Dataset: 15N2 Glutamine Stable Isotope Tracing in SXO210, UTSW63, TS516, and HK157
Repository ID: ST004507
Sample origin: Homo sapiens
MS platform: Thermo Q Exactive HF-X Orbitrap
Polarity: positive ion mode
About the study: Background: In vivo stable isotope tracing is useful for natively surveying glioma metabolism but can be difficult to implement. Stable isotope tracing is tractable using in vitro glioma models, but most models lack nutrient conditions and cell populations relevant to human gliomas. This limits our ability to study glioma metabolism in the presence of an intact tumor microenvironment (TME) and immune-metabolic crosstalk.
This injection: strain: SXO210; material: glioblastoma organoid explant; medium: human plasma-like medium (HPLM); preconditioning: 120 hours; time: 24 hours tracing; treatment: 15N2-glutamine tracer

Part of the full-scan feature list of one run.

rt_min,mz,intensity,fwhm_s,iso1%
7.81,553.056,3.0e5,8,-
7.81,874.070,2.9e5,10,-
7.81,156.983,2.6e5,15,-
7.81,445.053,1.6e5,6,-
7.81,158.981,1.4e5,8,-
7.81,497.058,1.3e5,9,-
7.81,731.996,1.2e5,17,-
7.81,395.046,1.2e5,6,-
7.81,106.374,1.2e5,14,-
7.81,105.799,1.1e5,19,-
7.81,556.052,1.1e5,9,-
7.81,289.040,1.1e5,8,-
7.81,95.085,1.0e5,9,-
7.81,114.055,8.5e4,40,-
7.81,389.054,8.1e4,8,-
7.81,137.045,7.9e4,9,-
7.81,79.228,7.8e4,10,-
7.81,723.050,7.5e4,7,-
7.81,366.548,5.8e4,6,-
7.83,70.065,7.3e5,13,-
7.83,285.045,4.4e5,8,-
7.83,336.052,3.7e5,8,-
7.83,721.052,3.0e5,9,-
7.83,875.069,2.9e5,8,83
7.83,873.073,2.9e5,8,-
7.83,872.073,2.9e5,8,-
7.83,444.055,2.8e5,8,-
7.83,283.049,2.8e5,9,-
7.83,342.043,2.8e5,9,-
7.83,287.043,2.7e5,10,-
7.83,393.048,2.4e5,8,-
7.83,551.059,2.1e5,9,-
7.83,70.066,1.9e5,7,-
7.83,448.049,1.8e5,7,-
7.83,871.075,1.7e5,7,-
7.83,980.076,1.6e5,7,-
7.83,144.065,1.5e5,18,-
7.83,166.049,1.4e5,9,-
7.83,605.059,1.4e5,8,-
7.83,550.061,1.4e5,8,-
7.83,419.550,1.4e5,7,-
7.83,870.077,1.2e5,7,-
7.83,447.050,1.2e5,6,-
7.83,403.179,1.2e5,20,-
7.83,312.547,1.1e5,10,-
7.83,228.069,7.4e4,10,-
7.83,908.739,7.3e4,6,-
7.83,79.450,6.9e4,7,-
7.83,159.112,6.8e4,8,-
7.83,823.065,6.7e4,7,-
7.83,339.047,6.6e4,9,-
7.83,175.089,6.1e4,30,-
7.83,608.056,5.8e4,7,-
7.83,442.058,5.8e4,7,-
7.83,450.046,5.6e4,7,-
7.83,138.055,5.6e4,10,-
7.83,466.138,5.2e4,13,-
7.85,819.072,1.6e5,10,-
7.85,720.018,1.2e5,17,-
7.85,733.993,9.6e4,18,-
7.85,364.551,7.0e4,7,-
7.85,79.006,6.6e4,7,-
7.85,199.107,4.9e4,10,-
7.86,127.050,2.1e5,21,-
7.86,98.060,5.2e4,9,-
7.86,386.152,4.9e4,7,-
7.88,107.083,2.9e5,18,-
7.90,114.073,1.4e5,11,-
7.90,207.123,8.1e4,43,-
7.92,404.175,6.1e4,5,-
7.94,225.204,2.6e5,7,-
7.94,718.020,1.1e5,17,-
7.94,384.088,1.0e5,5,-
7.94,165.113,5.5e4,22,-
7.96,167.033,6.9e5,5,-
7.96,146.092,6.2e5,8,-
7.96,171.076,5.7e5,8,-
7.96,190.049,4.2e5,5,-
7.96,365.104,2.5e5,8,-
7.96,312.986,2.3e5,6,-
7.96,80.049,2.3e5,15,-
7.96,98.919,2.0e5,8,-
7.96,360.149,1.8e5,5,-
7.96,97.039,1.5e5,19,-
7.96,104.016,1.4e5,34,-
7.96,85.028,1.2e5,6,-
7.96,284.221,1.1e5,8,-
7.96,381.077,9.8e4,7,-
7.96,383.216,9.5e4,11,-
7.96,193.133,9.3e4,15,-
7.96,300.469,8.0e4,14,-
7.96,179.063,7.6e4,7,-
7.96,228.231,6.0e4,19,-
7.96,590.424,5.9e4,34,-
7.96,116.107,5.9e4,14,-
7.98,80.948,7.4e5,8,-
7.98,96.922,7.0e5,8,-
7.98,101.071,5.5e5,7,-
7.98,290.122,5.5e5,7,-
7.98,112.895,5.0e5,8,-
7.98,147.043,4.8e5,5,-
7.98,147.080,4.8e5,7,-
7.98,334.911,4.0e5,5,-
7.98,147.079,3.4e5,8,-
7.98,225.207,3.1e5,10,-
7.98,102.055,3.0e5,7,-
7.98,147.109,2.8e5,6,-
7.98,148.073,2.4e5,7,-
7.98,169.058,2.2e5,6,-
7.98,147.110,2.2e5,9,-
7.98,151.115,1.8e5,8,-
7.98,164.091,1.6e5,8,-
7.98,147.065,1.6e5,5,-
7.98,114.892,1.6e5,6,-
7.98,131.046,1.4e5,6,-
7.98,185.031,1.3e5,6,-
7.98,82.065,1.2e5,10,-
7.98,147.069,1.1e5,5,-
7.98,403.182,1.0e5,13,-
7.98,207.014,9.9e4,6,-
7.98,147.084,9.3e4,6,-
7.98,124.039,7.3e4,38,-
7.98,272.794,7.1e4,9,-
7.98,147.083,7.1e4,11,-
7.98,162.075,6.0e4,17,-
7.98,123.079,5.8e4,33,-
8.00,147.080,4.7e5,6,-
8.00,228.195,2.6e5,140,-
8.00,147.086,1.6e5,3,-
8.00,347.033,1.4e5,8,-
8.00,208.169,1.2e5,14,-
8.00,213.159,1.0e5,10,-
8.00,125.107,7.1e4,13,-
8.02,131.117,3.0e5,10,-
8.02,166.107,2.6e5,40,-
8.02,86.096,2.6e5,19,-
8.02,247.165,2.5e5,51,-
8.02,186.123,2.0e5,19,-
8.02,87.044,1.5e5,23,-
8.02,191.040,1.2e5,6,-
8.02,100.112,1.2e5,9,-
8.02,187.071,1.1e5,7,-
8.02,546.397,9.8e4,19,-
8.02,194.153,9.2e4,10,-
8.02,109.101,7.4e4,22,-
8.02,224.127,6.9e4,18,-
8.02,155.081,6.7e4,10,-
8.04,184.063,4.2e5,11,-
8.04,86.060,2.9e5,32,-
8.04,226.179,2.2e5,61,-
8.04,146.081,1.3e5,10,-
8.04,96.044,1.1e5,24,-
8.04,257.149,8.8e4,11,-
8.04,326.055,8.8e4,10,-
8.04,148.096,6.4e4,21,-
8.04,94.065,5.8e4,34,-
8.05,123.055,2.0e5,18,-
8.05,88.021,9.2e4,16,-
8.07,192.998,1.1e5,8,-
8.07,169.133,6.9e4,37,-
8.07,386.152,4.4e4,21,-
8.09,87.055,3.9e5,10,-
8.09,177.024,1.3e5,10,-
8.09,204.097,5.2e4,13,-
8.09,296.102,4.1e4,22,-
8.09,139.086,3.6e4,5,-
8.11,155.042,2.8e5,10,-
8.11,246.205,1.0e5,13,-
8.11,400.886,9.6e4,33,-
8.11,370.294,9.3e4,30,-
8.11,414.320,9.2e4,78,-
8.11,151.096,4.6e4,8,-
8.11,389.229,3.8e4,7,-
8.13,156.076,5.5e5,5,-
8.13,203.113,3.5e5,8,-
8.13,126.102,2.5e5,154,-
8.13,210.133,2.3e5,17,-
8.13,106.066,2.1e5,6,-
8.13,122.056,1.3e5,15,-
8.13,155.154,1.3e5,11,-
8.13,212.088,1.2e5,9,-
8.13,188.175,1.1e5,20,-
8.13,446.185,9.5e4,13,-
8.13,162.112,7.0e4,24,-
8.13,122.073,5.7e4,23,-
8.13,229.198,5.1e4,28,-
8.13,228.089,5.0e4,24,-
8.13,377.227,4.7e4,18,-
8.13,122.071,4.6e4,24,-
8.13,189.159,4.5e4,5,-
8.13,504.859,3.9e4,16,-
8.13,264.926,3.6e4,6,-
8.13,122.088,3.3e4,8,-
8.13,297.159,3.2e4,7,-
8.15,171.016,7.3e4,8,-
8.15,145.097,7.3e4,7,-
8.15,448.116,6.9e4,22,-
8.15,101.060,6.3e4,10,-
8.15,260.906,4.3e4,9,-
8.17,118.061,3.8e5,9,-
